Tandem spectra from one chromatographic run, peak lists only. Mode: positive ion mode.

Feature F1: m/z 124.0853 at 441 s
124.1982 3
124.0864 100
123.0823 10

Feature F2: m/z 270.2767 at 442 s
270.2741 100
211.2101 5
126.9726 6
118.1000 13

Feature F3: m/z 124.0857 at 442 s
124.0863 100
97.9332 4

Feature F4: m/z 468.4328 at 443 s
466.5249 31
466.3334 16
453.3661 18
411.2533 22
400.2579 14
385.1640 35
383.3827 10
370.3606 28
369.3696 25
368.3635 100
368.3295 56
353.2483 36
328.8071 10
327.0735 23
312.2950 26
311.2940 68
310.3039 30

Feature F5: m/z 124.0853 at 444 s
124.0843 100
123.9680 9
123.0878 2

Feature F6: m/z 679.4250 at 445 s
679.4173 100
677.4212 14
674.5191 5
637.5921 3
619.2983 10
600.9742 11
583.8933 9
577.9788 13
563.0792 11
537.8753 8
409.1592 8
364.1912 10
357.0421 5
353.2577 14
334.9817 12
332.8431 8
328.2292 7
323.1842 4
323.1354 7
321.2402 12
293.2046 9
232.9920 9
213.1555 7
168.0623 7

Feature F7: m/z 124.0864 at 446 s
124.0856 100
107.0578 5

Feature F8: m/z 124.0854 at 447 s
124.0852 100
116.9688 8

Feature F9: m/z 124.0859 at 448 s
124.0857 100
123.0863 11

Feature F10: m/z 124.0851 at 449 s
124.2948 6
124.0864 100
123.4416 4
123.0760 7

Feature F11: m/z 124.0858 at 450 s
124.0860 100
124.0635 9
124.0479 8
123.0894 22

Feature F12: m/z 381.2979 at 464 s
381.2928 100
381.1994 13

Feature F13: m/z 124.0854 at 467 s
124.0870 100
123.9637 12
123.0950 6
123.0766 5

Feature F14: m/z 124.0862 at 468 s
124.2396 1
124.1788 3
124.0859 100
124.0635 3
123.9688 4

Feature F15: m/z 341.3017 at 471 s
285.2672 52
267.1142 93
255.1167 100
209.0758 80
93.0698 25

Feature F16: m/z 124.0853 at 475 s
124.0855 100
124.0600 20
123.9586 6
123.0916 16
123.0752 9

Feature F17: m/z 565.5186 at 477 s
565.5215 100
485.3959 13
463.7103 7
448.8811 9
442.0145 16
435.2957 5
367.2390 12
331.2129 15
308.3028 11
282.2814 18
262.9762 25
262.1428 17
252.8756 20
222.8719 19
179.1791 28
123.1141 19
111.1166 25

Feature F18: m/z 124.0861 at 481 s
124.0852 100
105.9479 4

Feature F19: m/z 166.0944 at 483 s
166.0954 100
149.0793 17
125.0810 15
124.0840 25

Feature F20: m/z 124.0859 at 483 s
124.0871 100
124.0643 14
124.0337 21
123.0358 7

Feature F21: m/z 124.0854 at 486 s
124.0846 100
124.0600 7

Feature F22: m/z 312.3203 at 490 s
312.3233 100
310.3050 12
270.2679 12
253.0987 15
245.8953 4
234.1219 19

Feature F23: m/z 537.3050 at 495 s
537.3047 100
535.2958 3
501.1557 10
433.1738 7
419.3240 12
395.2816 3
318.2570 6
300.3214 6
268.8016 6
240.1202 11
97.1088 8

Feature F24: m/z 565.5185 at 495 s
565.5199 100
563.2966 11
499.3447 14
447.1748 12
433.7646 8
431.7417 7
389.3403 8
352.3620 9
310.3051 10
299.2523 10
242.8447 9
111.1184 31
99.9256 2
97.0964 20

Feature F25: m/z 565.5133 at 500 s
565.5131 100
563.3574 13
563.2720 8
563.1526 10
562.3234 9
541.0881 11
523.2363 10
472.6998 9
430.9000 13
405.1860 11
390.9983 12
327.3319 5
310.3163 15
310.2912 12
299.2968 20
282.2714 13
281.2971 22
191.9106 11
149.1345 13
138.1319 19
115.0729 17

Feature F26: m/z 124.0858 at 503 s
124.0855 100
124.0625 10

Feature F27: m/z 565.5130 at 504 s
565.5200 100
563.3669 15
522.9185 11
396.9012 12
360.7643 12
354.9693 12
343.1422 11
282.2763 31
281.2976 16
213.0986 10
210.9352 5
206.0399 15
184.8913 10
152.1509 14
109.1028 15

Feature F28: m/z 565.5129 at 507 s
565.5176 100
563.3631 8
563.3342 11
563.3074 8
561.7547 5
520.3977 6
517.3404 9
495.2966 12
450.8335 6
430.9321 10
368.9738 12
346.7905 7
320.9939 7
310.3138 8
309.3370 14
295.1463 10
284.2952 14
282.2761 15
279.2618 11
262.9423 9
234.1825 13
123.1187 14
109.1004 13
95.0843 19

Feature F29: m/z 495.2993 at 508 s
495.3025 100
493.2765 5
489.7888 11
458.3891 6
446.8116 4
353.2743 9
297.0179 7
293.9627 9
255.0828 10
107.9659 8

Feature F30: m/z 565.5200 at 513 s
565.5179 100
563.4612 7
563.4132 13
563.3698 20
562.3364 6
502.9861 11
478.3775 9
460.6982 8
310.3348 10
310.3053 15
310.2781 12
300.2988 7
295.1785 11
283.1022 14
282.2983 4
226.9322 13
207.2128 12
177.0606 11
159.1353 8
123.1159 17
112.1164 13
109.0863 14

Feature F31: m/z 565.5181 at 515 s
565.5179 100
563.3676 28
563.1528 3
562.3204 6
551.4698 7
549.4819 11
511.1608 7
353.8070 7
325.1679 7
312.8754 5
310.3143 34
300.3136 9
297.1320 12
283.2822 7
267.2688 12
219.0308 10
207.2063 11
85.9969 14

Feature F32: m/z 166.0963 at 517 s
166.0977 100
124.0864 7

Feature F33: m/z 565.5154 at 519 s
565.5204 100
563.4802 27
563.3808 13
543.0047 17
509.3073 12
508.5499 14
466.9911 13
401.2198 4
341.2719 13
327.3285 16
311.3080 37
299.3001 13
283.2840 14
282.2822 35
243.9398 15
225.2168 16
207.2017 16
197.1106 13

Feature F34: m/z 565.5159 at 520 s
565.5187 100
563.4783 8
563.3817 12
562.4834 14
562.3498 9
561.8057 7
522.8652 9
516.3159 17
404.3161 12
399.1771 12
392.7854 11
351.0446 14
310.2940 38
299.2821 17
295.1351 18
283.8154 14
283.2852 11
282.2769 57
281.2863 17
266.8256 12
243.2347 20
223.0957 13
162.9950 17
125.0178 17

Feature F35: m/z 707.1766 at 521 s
707.1668 100
603.1003 4
477.2716 10
448.1173 8
431.0845 7
377.1087 9
374.0923 20
369.9133 9
359.0319 10
358.0710 9
356.0643 6
303.1219 16
285.0059 14
284.8160 11
283.0300 9
268.8243 7
203.1269 14
186.0166 8
175.1276 24
87.0429 12

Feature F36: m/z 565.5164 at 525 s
565.5228 100
563.4664 10
563.3835 7
559.4263 5
504.0551 10
493.3174 7
404.7203 12
397.1503 19
311.3155 5
309.3398 9
283.2660 14
282.2667 8
149.0807 16
111.1175 16
109.1027 20
97.0949 16

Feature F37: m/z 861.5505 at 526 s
805.4651 14
750.4401 23
749.4321 82
732.4410 17
731.4113 42
725.4155 18
694.3502 31
693.3560 75
676.3535 18
638.2969 22
637.3121 56
620.2742 16
619.2806 22
583.3533 20
563.2220 17
528.3022 51
527.3049 100
473.2534 17
472.2378 33
471.2396 66
416.1653 32
415.1706 92
413.9430 18
309.1258 26
299.2621 18
267.1161 17
219.1673 13
163.1095 45

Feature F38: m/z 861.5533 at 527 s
796.5400 12
789.4795 13
787.4999 11
787.4412 17
751.4879 13
750.4695 12
749.4196 30
731.4161 15
731.3774 12
694.3714 14
693.3639 36
637.3113 15
619.2864 11
584.3680 18
582.2473 32
563.2154 20
529.3086 13
528.2965 19
527.3000 65
472.2349 14
471.2319 50
416.1772 25
415.1707 100
293.1618 11
274.2001 11
269.1423 14
219.1723 12
163.1100 38

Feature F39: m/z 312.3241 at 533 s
295.1893 69
271.2784 79
270.2845 42
270.2422 15
269.1469 61
251.1202 72
237.1124 54
217.0821 68
154.0583 58
133.1009 66
111.1128 100

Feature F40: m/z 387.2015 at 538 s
385.2579 58
374.6604 38
344.2173 100
342.7581 48
339.3400 61
318.1668 49
309.2076 45
254.0455 49
220.8605 59
133.0853 39

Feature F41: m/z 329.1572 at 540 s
329.1557 100
327.3429 8
327.2939 23
327.1239 11
281.3098 14
271.7074 7
271.2810 16
270.2664 15
246.8649 16
197.0730 11

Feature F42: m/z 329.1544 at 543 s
329.1577 100
327.3391 10
327.2952 18
287.1870 5
284.8271 15
270.2716 52
232.2160 25
162.0184 23

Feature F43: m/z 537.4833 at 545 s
537.4858 100
491.7758 17
453.9391 22
425.5099 11
367.1704 12
363.7726 25
329.9839 7
311.3179 19
299.3073 12
299.0127 14
291.2334 20
284.3004 19
282.2742 46
281.2920 20

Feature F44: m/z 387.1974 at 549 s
387.1971 100
385.2669 11
385.1927 14
382.1520 10
341.1901 7
329.3164 16
181.9472 11

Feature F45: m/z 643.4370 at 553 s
643.4301 100
545.4634 13
545.4086 9
523.5027 16
523.4609 18
477.0089 9
444.2276 7
427.3289 14
375.2055 10
335.2734 17
221.1337 19
191.0844 16

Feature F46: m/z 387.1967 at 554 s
387.1981 100
385.2555 11
385.2154 21
342.1964 5
341.1811 14
341.1411 11
339.3315 27
265.1386 18
241.1036 27
221.0345 18

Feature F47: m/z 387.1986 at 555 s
387.1993 100
385.3669 7
385.2623 11
385.1858 4
367.2711 17
341.1922 8
283.1533 12

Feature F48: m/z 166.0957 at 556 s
166.0937 100
124.0855 40
123.8125 3
80.9433 11

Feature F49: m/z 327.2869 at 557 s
327.2849 100
325.2751 18
299.2541 13
241.1425 27
137.1266 11
111.0790 13

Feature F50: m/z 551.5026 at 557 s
549.2354 38
531.4126 44
527.0327 43
435.3052 39
393.2182 42
261.1510 53
225.1918 27
203.1207 58
121.1016 33
109.0977 49
95.0832 40
85.0627 100

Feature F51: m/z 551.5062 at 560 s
547.4523 56
323.1604 67
310.3079 74
236.2494 89
225.2200 44
208.2108 23
195.1153 61
95.0836 100

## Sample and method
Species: Staphylococcus aureus
Acquired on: maXis
Clinical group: atopic dermatitis
Extract: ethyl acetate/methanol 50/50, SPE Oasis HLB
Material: bacterial isolate extract
Study: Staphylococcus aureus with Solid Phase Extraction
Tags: metabolomics, LC-MS
